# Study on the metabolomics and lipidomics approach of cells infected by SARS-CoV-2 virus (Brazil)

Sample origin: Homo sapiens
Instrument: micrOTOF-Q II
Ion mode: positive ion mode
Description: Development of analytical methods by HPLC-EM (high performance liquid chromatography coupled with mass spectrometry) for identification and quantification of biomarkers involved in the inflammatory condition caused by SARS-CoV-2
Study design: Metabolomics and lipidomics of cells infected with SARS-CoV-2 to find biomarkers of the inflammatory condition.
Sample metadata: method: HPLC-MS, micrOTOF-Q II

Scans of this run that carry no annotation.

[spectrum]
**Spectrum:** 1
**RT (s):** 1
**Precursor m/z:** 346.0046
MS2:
97.0718 ... 21%
101.9551 ... 6%
111.0967 ... 8%
112.0965 ... 45%
113.9862 ... 8%
127.9725 ... 20%
132.9752 ... 7%
259.0685 ... 6%
300.0257 ... 6%
301.7770 ... 6%
302.0150 ... 100%
317.0012 ... 9%
331.3028 ... 6%
346.0056 ... 13%

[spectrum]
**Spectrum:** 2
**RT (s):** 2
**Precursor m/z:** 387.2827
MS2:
97.0607 ... 29%
107.0706 ... 18%
109.0595 ... 76%
109.1247 ... 18%
111.0450 ... 27%
119.0801 ... 19%
197.8046 ... 13%
253.2754 ... 13%
257.1512 ... 14%
291.9820 ... 9%
302.1405 ... 9%
310.0350 ... 13%
336.9884 ... 9%
387.2858 ... 100%

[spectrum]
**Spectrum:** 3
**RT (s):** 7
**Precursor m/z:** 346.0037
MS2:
95.0533 ... 14%
97.0774 ... 9%
111.0899 ... 23%
112.1019 ... 95%
113.1055 ... 17%
113.9582 ... 9%
115.9786 ... 11%
116.9498 ... 11%
117.9950 ... 10%
123.9761 ... 10%
132.9668 ... 10%
172.9757 ... 11%
258.0275 ... 33%
302.0214 ... 100%

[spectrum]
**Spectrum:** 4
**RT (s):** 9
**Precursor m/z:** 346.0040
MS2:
97.0653 ... 29%
99.0852 ... 10%
110.9875 ... 12%
111.0927 ... 28%
112.0972 ... 100%
113.0922 ... 10%
116.9769 ... 24%
130.9684 ... 8%
144.0033 ... 10%
149.0026 ... 11%
158.0343 ... 8%
258.0412 ... 14%
300.0190 ... 11%
302.0197 ... 49%

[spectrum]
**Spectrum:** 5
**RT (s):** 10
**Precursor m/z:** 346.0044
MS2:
97.0737 ... 33%
98.0782 ... 13%
99.0793 ... 12%
99.9445 ... 17%
101.9722 ... 13%
109.0901 ... 14%
111.0927 ... 20%
112.1022 ... 70%
134.9747 ... 12%
156.9883 ... 11%
258.0245 ... 49%
298.2580 ... 12%
302.0199 ... 100%
305.0331 ... 12%

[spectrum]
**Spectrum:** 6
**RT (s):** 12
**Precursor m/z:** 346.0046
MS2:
97.0719 ... 30%
99.0949 ... 15%
99.9819 ... 13%
102.9599 ... 10%
111.0937 ... 16%
112.0974 ... 35%
114.9872 ... 13%
146.0170 ... 11%
154.0104 ... 12%
258.0283 ... 21%
284.2079 ... 13%
302.0285 ... 100%
303.0228 ... 10%
303.0993 ... 10%

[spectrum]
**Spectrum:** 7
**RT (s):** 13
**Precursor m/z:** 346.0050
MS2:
91.0396 ... 13%
97.0694 ... 30%
97.9455 ... 14%
98.0714 ... 15%
112.0993 ... 60%
113.9678 ... 15%
115.9774 ... 25%
133.9879 ... 11%
145.9976 ... 22%
258.0360 ... 12%
302.0211 ... 100%
303.0174 ... 34%
303.1160 ... 19%
304.0272 ... 17%

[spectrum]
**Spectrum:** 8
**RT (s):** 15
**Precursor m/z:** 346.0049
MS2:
97.0746 ... 36%
98.0725 ... 6%
111.0872 ... 10%
112.0940 ... 29%
143.0757 ... 7%
145.9820 ... 10%
171.0226 ... 7%
171.9838 ... 6%
250.8064 ... 5%
258.0326 ... 38%
300.0245 ... 10%
302.0209 ... 100%
303.0379 ... 24%
346.0014 ... 8%

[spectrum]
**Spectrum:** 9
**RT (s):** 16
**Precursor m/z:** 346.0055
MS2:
96.9620 ... 10%
97.9712 ... 13%
99.0875 ... 9%
111.0973 ... 18%
112.1003 ... 56%
113.9800 ... 10%
128.9863 ... 10%
143.9787 ... 12%
229.9964 ... 8%
258.0430 ... 13%
295.8538 ... 9%
301.0185 ... 9%
302.0147 ... 100%
303.0291 ... 26%

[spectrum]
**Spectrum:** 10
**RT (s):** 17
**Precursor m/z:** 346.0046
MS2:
95.0567 ... 15%
97.0730 ... 32%
99.0890 ... 14%
111.0969 ... 13%
112.0944 ... 100%
164.9634 ... 15%
229.9883 ... 12%
258.0248 ... 30%
259.0182 ... 15%
264.9389 ... 13%
301.7994 ... 13%
302.0225 ... 84%
303.0148 ... 28%
346.0068 ... 56%

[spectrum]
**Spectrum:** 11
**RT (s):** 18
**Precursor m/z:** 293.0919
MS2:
101.0410 ... 29%
102.0554 ... 100%
114.0498 ... 37%
132.0670 ... 76%
133.9765 ... 46%
143.0403 ... 37%
160.0532 ... 51%
293.0905 ... 17%

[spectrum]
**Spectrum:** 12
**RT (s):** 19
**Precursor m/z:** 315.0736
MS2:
116.9857 ... 92%
141.0517 ... 87%
271.2827 ... 100%
289.9180 ... 92%
296.2470 ... 97%

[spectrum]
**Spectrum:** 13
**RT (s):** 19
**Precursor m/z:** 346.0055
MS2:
97.0696 ... 12%
111.0906 ... 31%
112.0957 ... 26%
113.1020 ... 19%
116.9456 ... 15%
121.9608 ... 16%
130.9597 ... 16%
131.9734 ... 13%
136.0919 ... 22%
258.0212 ... 24%
300.0313 ... 17%
302.0150 ... 100%
303.0377 ... 31%
304.0145 ... 24%

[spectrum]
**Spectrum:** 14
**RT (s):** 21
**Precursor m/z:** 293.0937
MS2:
101.0358 ... 20%
114.0467 ... 25%
115.9577 ... 17%
132.0578 ... 13%
133.9688 ... 27%
160.0577 ... 57%
293.0934 ... 100%

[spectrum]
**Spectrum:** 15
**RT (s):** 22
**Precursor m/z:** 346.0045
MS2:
97.0676 ... 17%
98.0672 ... 7%
99.0841 ... 7%
111.0918 ... 7%
112.0986 ... 32%
114.9591 ... 7%
156.9827 ... 11%
166.9827 ... 7%
173.9969 ... 7%
243.0131 ... 7%
290.8537 ... 6%
302.0226 ... 100%
303.0136 ... 13%
344.0173 ... 7%

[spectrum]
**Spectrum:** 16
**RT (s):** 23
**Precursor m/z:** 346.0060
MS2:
97.0686 ... 10%
98.0738 ... 11%
111.1033 ... 9%
112.1031 ... 38%
113.1349 ... 9%
115.9822 ... 15%
116.9721 ... 11%
130.9971 ... 8%
143.9694 ... 11%
145.0057 ... 10%
258.0282 ... 20%
302.0134 ... 100%
303.0178 ... 21%
346.0056 ... 11%

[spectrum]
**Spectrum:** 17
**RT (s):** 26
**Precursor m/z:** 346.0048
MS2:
96.0528 ... 22%
97.0688 ... 43%
104.0673 ... 20%
111.0848 ... 19%
112.1054 ... 16%
113.0991 ... 15%
116.9843 ... 38%
129.9726 ... 27%
133.9888 ... 17%
159.9631 ... 16%
258.0350 ... 36%
259.0304 ... 17%
302.0189 ... 100%
303.0204 ... 32%

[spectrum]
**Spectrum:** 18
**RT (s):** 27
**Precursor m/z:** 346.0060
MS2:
97.0760 ... 18%
99.0852 ... 10%
103.9533 ... 9%
111.0928 ... 21%
112.0928 ... 9%
113.0980 ... 8%
114.9672 ... 9%
131.9751 ... 14%
133.9854 ... 8%
258.0234 ... 27%
285.2727 ... 9%
300.0301 ... 9%
302.0209 ... 100%
303.0122 ... 9%

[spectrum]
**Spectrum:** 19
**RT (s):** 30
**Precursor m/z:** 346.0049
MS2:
85.9561 ... 14%
95.0593 ... 15%
97.0670 ... 20%
99.0880 ... 26%
111.0851 ... 23%
112.0968 ... 67%
126.9837 ... 25%
143.9964 ... 16%
159.9663 ... 19%
173.9915 ... 19%
258.0197 ... 25%
300.0627 ... 22%
302.0213 ... 100%
303.0371 ... 29%

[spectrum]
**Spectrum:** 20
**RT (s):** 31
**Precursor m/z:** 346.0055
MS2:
97.0725 ... 40%
98.0745 ... 9%
111.0916 ... 12%
112.0956 ... 89%
113.9578 ... 9%
116.9818 ... 12%
130.9938 ... 14%
133.9935 ... 27%
162.0187 ... 13%
229.9805 ... 10%
258.0391 ... 27%
288.0058 ... 9%
302.0146 ... 100%
303.0045 ... 16%

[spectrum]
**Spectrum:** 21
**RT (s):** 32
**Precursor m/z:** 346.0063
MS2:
97.0693 ... 14%
98.9666 ... 8%
99.0838 ... 23%
110.0772 ... 12%
112.0963 ... 46%
114.0719 ... 9%
116.9829 ... 13%
149.0055 ... 10%
150.9904 ... 11%
242.9964 ... 10%
258.0288 ... 17%
302.0154 ... 100%
302.3076 ... 7%
303.0185 ... 26%

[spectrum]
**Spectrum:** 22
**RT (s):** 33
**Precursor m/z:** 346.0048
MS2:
84.9424 ... 35%
89.8601 ... 26%
89.9393 ... 34%
97.0940 ... 35%
97.9634 ... 20%
111.0815 ... 25%
112.0942 ... 87%
114.9640 ... 26%
125.0542 ... 26%
136.9765 ... 15%
258.0260 ... 66%
284.0277 ... 27%
293.8567 ... 34%
302.0143 ... 100%

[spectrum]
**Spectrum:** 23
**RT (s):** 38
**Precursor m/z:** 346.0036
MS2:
98.0843 ... 13%
99.1043 ... 11%
100.9628 ... 12%
111.0881 ... 31%
112.1076 ... 37%
145.9897 ... 8%
229.9918 ... 8%
258.0325 ... 24%
258.1433 ... 14%
300.0191 ... 8%
302.0168 ... 100%
303.0205 ... 27%
319.3504 ... 14%
332.8983 ... 12%

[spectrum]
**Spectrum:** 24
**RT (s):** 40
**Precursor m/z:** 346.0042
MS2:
96.9622 ... 13%
97.0695 ... 26%
99.0829 ... 18%
99.9651 ... 13%
112.0991 ... 100%
114.9685 ... 24%
115.9748 ... 14%
143.0716 ... 9%
230.0173 ... 17%
259.0164 ... 11%
302.0124 ... 95%
303.0211 ... 28%
330.2348 ... 17%
346.0065 ... 18%

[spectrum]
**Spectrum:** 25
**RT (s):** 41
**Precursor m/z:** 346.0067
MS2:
99.0876 ... 9%
101.9415 ... 15%
109.9412 ... 10%
111.0869 ... 12%
112.0954 ... 17%
115.9690 ... 15%
131.9724 ... 9%
146.0309 ... 9%
158.0096 ... 14%
186.0175 ... 11%
258.0282 ... 16%
302.0212 ... 100%
303.0175 ... 8%
344.2398 ... 10%

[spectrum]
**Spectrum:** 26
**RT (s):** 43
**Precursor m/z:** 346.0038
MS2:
97.0729 ... 41%
98.0572 ... 22%
102.9702 ... 20%
111.0867 ... 24%
112.1043 ... 100%
113.0993 ... 43%
126.9833 ... 23%
136.0554 ... 16%
148.9715 ... 16%
159.0011 ... 20%
258.0293 ... 52%
302.0271 ... 94%
303.0245 ... 43%
304.0414 ... 16%

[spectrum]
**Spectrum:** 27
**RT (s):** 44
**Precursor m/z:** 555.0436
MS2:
112.1143 ... 29%
126.0028 ... 24%
277.0421 ... 30%
293.0383 ... 58%
294.0369 ... 29%
306.0468 ... 38%
319.8701 ... 26%
324.0610 ... 100%
346.8458 ... 34%
383.9685 ... 33%
392.7333 ... 30%
394.9645 ... 24%
396.0316 ... 54%
445.9870 ... 28%

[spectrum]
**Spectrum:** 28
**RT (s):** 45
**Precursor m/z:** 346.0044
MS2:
95.0723 ... 20%
97.0711 ... 18%
97.9688 ... 21%
98.0725 ... 21%
99.0859 ... 19%
111.0831 ... 31%
112.1044 ... 36%
112.9934 ... 19%
199.0213 ... 19%
254.2798 ... 15%
258.0370 ... 38%
259.0253 ... 31%
302.0236 ... 100%
303.0301 ... 25%

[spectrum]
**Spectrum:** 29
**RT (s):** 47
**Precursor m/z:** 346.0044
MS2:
97.0690 ... 47%
97.9743 ... 12%
112.1049 ... 49%
113.9494 ... 10%
115.9785 ... 9%
130.9576 ... 11%
171.0161 ... 8%
183.0199 ... 12%
258.0366 ... 30%
259.0573 ... 9%
302.0138 ... 100%
303.0239 ... 20%
340.2565 ... 7%
346.0056 ... 10%

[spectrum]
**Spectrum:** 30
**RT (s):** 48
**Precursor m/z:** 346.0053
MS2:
95.0444 ... 17%
96.0379 ... 16%
97.0253 ... 19%
97.0773 ... 39%
99.0837 ... 24%
112.0953 ... 49%
113.0879 ... 20%
116.9804 ... 17%
131.9703 ... 18%
154.0208 ... 21%
258.0949 ... 18%
259.0309 ... 34%
302.0151 ... 100%
303.0217 ... 30%

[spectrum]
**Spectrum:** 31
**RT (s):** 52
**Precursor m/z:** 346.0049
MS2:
85.9341 ... 9%
97.0707 ... 11%
99.0834 ... 10%
111.0881 ... 18%
112.0998 ... 50%
112.9835 ... 10%
115.9532 ... 13%
125.9927 ... 8%
133.9889 ... 10%
140.9924 ... 9%
243.0183 ... 9%
276.0471 ... 9%
302.0164 ... 100%
304.0384 ... 9%

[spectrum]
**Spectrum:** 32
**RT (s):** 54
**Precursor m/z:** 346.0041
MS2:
97.0697 ... 31%
100.9477 ... 12%
111.0913 ... 13%
112.1050 ... 44%
113.1033 ... 30%
117.9507 ... 11%
127.9727 ... 25%
142.9947 ... 12%
258.0385 ... 40%
259.0255 ... 13%
302.0180 ... 100%
303.0185 ... 18%
304.0323 ... 14%
328.9671 ... 13%

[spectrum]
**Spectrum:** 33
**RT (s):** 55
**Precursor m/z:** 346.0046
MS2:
97.0676 ... 52%
98.0885 ... 13%
100.9450 ... 20%
102.0518 ... 15%
112.0951 ... 90%
114.9622 ... 17%
116.9847 ... 17%
127.0821 ... 17%
258.0284 ... 32%
302.0152 ... 100%
303.0348 ... 39%
307.2044 ... 15%
312.1501 ... 19%
329.2129 ... 15%

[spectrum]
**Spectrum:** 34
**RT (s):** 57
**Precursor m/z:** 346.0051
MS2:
95.0650 ... 18%
97.0706 ... 74%
97.9642 ... 17%
99.0886 ... 18%
99.9417 ... 12%
112.0982 ... 73%
113.1082 ... 15%
113.9508 ... 14%
116.9884 ... 12%
127.9758 ... 16%
132.9830 ... 16%
136.0630 ... 22%
256.0587 ... 16%
302.0192 ... 100%

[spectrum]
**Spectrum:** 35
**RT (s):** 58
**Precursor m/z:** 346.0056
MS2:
99.9778 ... 19%
111.0893 ... 32%
112.0935 ... 52%
114.1058 ... 17%
114.9263 ... 12%
115.9751 ... 21%
132.9432 ... 17%
145.9866 ... 14%
158.9942 ... 15%
258.0271 ... 31%
295.0958 ... 13%
302.0175 ... 100%
303.0211 ... 12%
304.0144 ... 18%

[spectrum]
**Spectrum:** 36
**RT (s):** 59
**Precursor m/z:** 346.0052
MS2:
95.0548 ... 13%
97.0711 ... 46%
98.0779 ... 12%
99.0839 ... 20%
102.9426 ... 15%
111.1211 ... 16%
112.0970 ... 57%
133.9921 ... 16%
135.9971 ... 15%
145.9886 ... 15%
258.0283 ... 23%
281.1796 ... 14%
301.0233 ... 15%
302.0086 ... 100%

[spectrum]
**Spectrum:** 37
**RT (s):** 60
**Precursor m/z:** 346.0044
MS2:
97.0733 ... 17%
111.0989 ... 36%
112.0950 ... 100%
113.1027 ... 25%
115.9488 ... 27%
156.0000 ... 18%
258.0186 ... 30%
259.0393 ... 17%
266.0553 ... 21%
301.0227 ... 20%
302.0180 ... 97%
303.0146 ... 28%
304.0204 ... 21%
318.8570 ... 17%

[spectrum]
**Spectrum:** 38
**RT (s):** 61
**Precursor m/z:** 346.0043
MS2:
97.0684 ... 20%
98.9691 ... 10%
100.9498 ... 33%
111.0875 ... 38%
112.1022 ... 48%
113.1014 ... 30%
145.9897 ... 19%
146.9925 ... 18%
230.0408 ... 14%
258.0368 ... 23%
301.1392 ... 13%
302.0188 ... 100%
302.1606 ... 13%
303.0240 ... 23%

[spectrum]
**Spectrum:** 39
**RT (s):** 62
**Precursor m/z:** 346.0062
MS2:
97.0701 ... 22%
98.0836 ... 25%
99.9619 ... 32%
110.9921 ... 16%
112.0982 ... 94%
113.1052 ... 36%
133.9902 ... 17%
142.9953 ... 25%
152.0027 ... 24%
258.0566 ... 33%
302.0254 ... 100%
302.1694 ... 25%
303.0305 ... 43%
319.8964 ... 23%

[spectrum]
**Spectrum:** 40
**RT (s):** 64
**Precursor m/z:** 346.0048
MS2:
86.9591 ... 15%
97.0617 ... 22%
98.0707 ... 31%
99.9509 ... 15%
111.0893 ... 31%
112.0963 ... 77%
113.1011 ... 32%
258.0334 ... 25%
276.9775 ... 33%
281.0659 ... 35%
295.2394 ... 14%
300.0117 ... 24%
302.0151 ... 100%
303.0209 ... 19%

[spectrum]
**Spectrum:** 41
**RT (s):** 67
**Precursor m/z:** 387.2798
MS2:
97.0657 ... 17%
109.0621 ... 28%
110.0646 ... 10%
117.0814 ... 16%
253.0043 ... 12%
265.8738 ... 11%
271.2057 ... 16%
272.2227 ... 8%
291.0040 ... 14%
292.8982 ... 11%
301.9982 ... 12%
318.2235 ... 11%
358.0051 ... 12%
387.2845 ... 100%

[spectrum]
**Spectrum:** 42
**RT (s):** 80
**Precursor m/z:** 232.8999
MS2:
96.8449 ... 7%
96.9142 ... 100%
98.5890 ... 8%
114.8847 ... 16%
142.0117 ... 14%

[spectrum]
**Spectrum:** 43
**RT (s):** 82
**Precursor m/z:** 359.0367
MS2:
96.9135 ... 12%
112.8932 ... 43%
132.0017 ... 21%
146.0107 ... 13%
171.8232 ... 11%
269.0469 ... 100%
270.0531 ... 31%
272.0385 ... 12%
287.0658 ... 37%
301.0533 ... 38%
308.2003 ... 11%
315.0554 ... 25%
341.0206 ... 14%
357.2404 ... 11%

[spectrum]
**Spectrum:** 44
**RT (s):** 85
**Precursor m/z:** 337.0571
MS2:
178.0105 ... 1%
204.0300 ... 1%
247.0824 ... 1%
266.0479 ... 1%
275.0594 ... 1%
275.2103 ... 1%
275.9155 ... 1%
277.0338 ... 1%
279.0536 ... 11%
280.0594 ... 2%
293.0660 ... 2%
337.0599 ... 100%

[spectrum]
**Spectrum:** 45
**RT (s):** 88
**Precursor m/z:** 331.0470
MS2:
96.9187 ... 3%
98.9662 ... 4%
134.9924 ... 5%
138.9592 ... 3%
266.0770 ... 3%
266.9311 ... 5%
269.0432 ... 6%
272.0115 ... 3%
275.0936 ... 3%
287.0559 ... 14%
305.0545 ... 6%
313.0532 ... 2%
329.0252 ... 3%
331.0497 ... 100%

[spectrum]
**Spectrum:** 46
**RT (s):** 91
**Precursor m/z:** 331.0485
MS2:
107.0618 ... 2%
109.9866 ... 2%
125.0987 ... 2%
268.7569 ... 1%
269.0389 ... 4%
271.0170 ... 1%
287.0554 ... 13%
288.0675 ... 4%
304.6945 ... 1%
306.2848 ... 1%
314.0868 ... 3%
315.0808 ... 2%
329.2692 ... 1%
331.0498 ... 100%

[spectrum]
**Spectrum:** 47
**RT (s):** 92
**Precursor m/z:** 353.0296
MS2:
96.9516 ... 1%
110.0625 ... 2%
133.0453 ... 1%
291.0381 ... 2%
291.7342 ... 1%
294.0174 ... 1%
295.0333 ... 2%
296.0358 ... 1%
309.0498 ... 3%
319.1786 ... 1%
327.9496 ... 1%
332.0392 ... 1%
335.0212 ... 2%
353.0327 ... 100%

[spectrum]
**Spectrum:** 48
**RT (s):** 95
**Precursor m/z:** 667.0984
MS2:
303.0381 ... 4%
315.0773 ... 39%
316.0698 ... 5%
331.0488 ... 12%
337.0584 ... 8%
353.0417 ... 4%
375.0132 ... 100%
376.0135 ... 13%
377.0115 ... 9%
667.1060 ... 31%

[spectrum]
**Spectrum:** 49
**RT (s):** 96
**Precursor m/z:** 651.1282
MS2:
269.0376 ... 11%
293.0953 ... 7%
301.0339 ... 5%
315.0772 ... 100%
316.0778 ... 12%
337.0637 ... 7%
359.0439 ... 57%
360.0435 ... 10%
403.0137 ... 4%
651.1309 ... 13%

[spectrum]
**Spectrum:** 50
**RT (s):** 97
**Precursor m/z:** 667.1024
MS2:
271.0749 ... 5%
315.0765 ... 42%
316.0787 ... 12%
317.0159 ... 7%
323.9960 ... 5%
331.0563 ... 24%
333.0346 ... 5%
353.0381 ... 10%
375.0094 ... 100%
376.0227 ... 20%
389.9616 ... 10%
396.9891 ... 11%
428.9908 ... 5%
667.0945 ... 46%

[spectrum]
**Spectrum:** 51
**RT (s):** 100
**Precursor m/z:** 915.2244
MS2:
160.0568 ... 13%
288.0394 ... 12%
315.0822 ... 61%
331.0552 ... 100%
332.0594 ... 25%
333.0515 ... 80%
370.1631 ... 14%
375.0259 ... 14%
625.1313 ... 12%
626.1556 ... 13%
627.1351 ... 16%
646.1482 ... 13%
651.1649 ... 19%
673.1088 ... 19%

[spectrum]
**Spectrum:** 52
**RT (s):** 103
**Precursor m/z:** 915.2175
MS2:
289.0487 ... 33%
315.0846 ... 42%
331.0591 ... 94%
332.0557 ... 81%
333.0493 ... 100%
334.0562 ... 18%
352.3339 ... 17%
359.0320 ... 16%
603.1277 ... 24%
624.1968 ... 18%
625.1437 ... 36%
639.3402 ... 18%
689.1375 ... 19%
695.1232 ... 25%

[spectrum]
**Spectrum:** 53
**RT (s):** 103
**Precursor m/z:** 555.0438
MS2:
112.0262 ... 16%
125.0082 ... 12%
126.0060 ... 21%
140.0219 ... 14%
167.0248 ... 37%
293.0899 ... 30%
308.0541 ... 21%
315.0707 ... 32%
324.0548 ... 100%
325.0549 ... 14%
326.0473 ... 20%
359.0418 ... 23%
368.0558 ... 54%
396.0387 ... 73%

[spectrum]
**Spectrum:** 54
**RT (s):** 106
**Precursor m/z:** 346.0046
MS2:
98.0760 ... 12%
99.0870 ... 11%
100.0451 ... 10%
111.0857 ... 10%
112.0944 ... 39%
126.0020 ... 14%
133.9747 ... 13%
211.0045 ... 10%
258.0324 ... 39%
284.0312 ... 20%
285.0104 ... 10%
286.0270 ... 13%
302.0218 ... 100%
319.0492 ... 10%

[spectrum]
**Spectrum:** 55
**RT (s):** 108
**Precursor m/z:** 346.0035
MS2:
97.0794 ... 39%
99.0769 ... 16%
100.0945 ... 21%
102.0541 ... 21%
105.9285 ... 17%
110.9912 ... 17%
111.0829 ... 17%
112.0977 ... 49%
258.0277 ... 28%
259.0237 ... 22%
302.0115 ... 100%
303.0190 ... 17%
319.0052 ... 19%
335.1309 ... 19%

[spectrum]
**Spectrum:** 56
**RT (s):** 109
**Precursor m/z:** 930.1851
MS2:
161.0580 ... 59%
293.0970 ... 61%
294.1158 ... 41%
296.1113 ... 42%
304.0483 ... 34%
315.0783 ... 100%
316.0718 ... 27%
331.0646 ... 68%
337.0701 ... 27%
349.0031 ... 32%
623.0949 ... 32%
638.0727 ... 29%
639.0944 ... 58%
640.1209 ... 37%

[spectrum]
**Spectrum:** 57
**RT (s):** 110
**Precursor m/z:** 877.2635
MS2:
292.9549 ... 7%
293.1003 ... 34%
294.0984 ... 100%
295.0972 ... 25%
315.0993 ... 17%
331.0538 ... 9%
344.1831 ... 6%
490.2196 ... 9%
537.0256 ... 11%
682.1346 ... 9%
683.0433 ... 11%
698.0867 ... 7%
743.1038 ... 8%
766.4561 ... 11%

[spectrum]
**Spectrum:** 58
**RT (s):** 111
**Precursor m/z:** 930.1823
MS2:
293.1031 ... 63%
294.0882 ... 22%
295.0949 ... 20%
315.0833 ... 100%
317.0773 ... 20%
331.0486 ... 28%
389.9759 ... 28%
628.7955 ... 19%
631.1268 ... 19%
638.0998 ... 31%
639.1328 ... 34%
640.0936 ... 100%
641.1061 ... 30%
884.7556 ... 22%

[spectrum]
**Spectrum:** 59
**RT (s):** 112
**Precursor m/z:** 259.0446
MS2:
97.9865 ... 6%
98.9923 ... 21%
125.0054 ... 65%
126.0091 ... 100%
127.0050 ... 11%
144.0261 ... 28%
156.0137 ... 9%
257.2061 ... 11%

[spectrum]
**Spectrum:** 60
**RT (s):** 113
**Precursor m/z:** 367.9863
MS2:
126.0078 ... 11%
264.9876 ... 100%
265.9723 ... 14%
269.0320 ... 26%
279.0322 ... 14%
281.0095 ... 17%
285.6982 ... 11%
306.0193 ... 37%
323.9994 ... 50%
324.9953 ... 13%
325.9936 ... 16%
332.1112 ... 16%
339.0423 ... 22%
366.1729 ... 17%
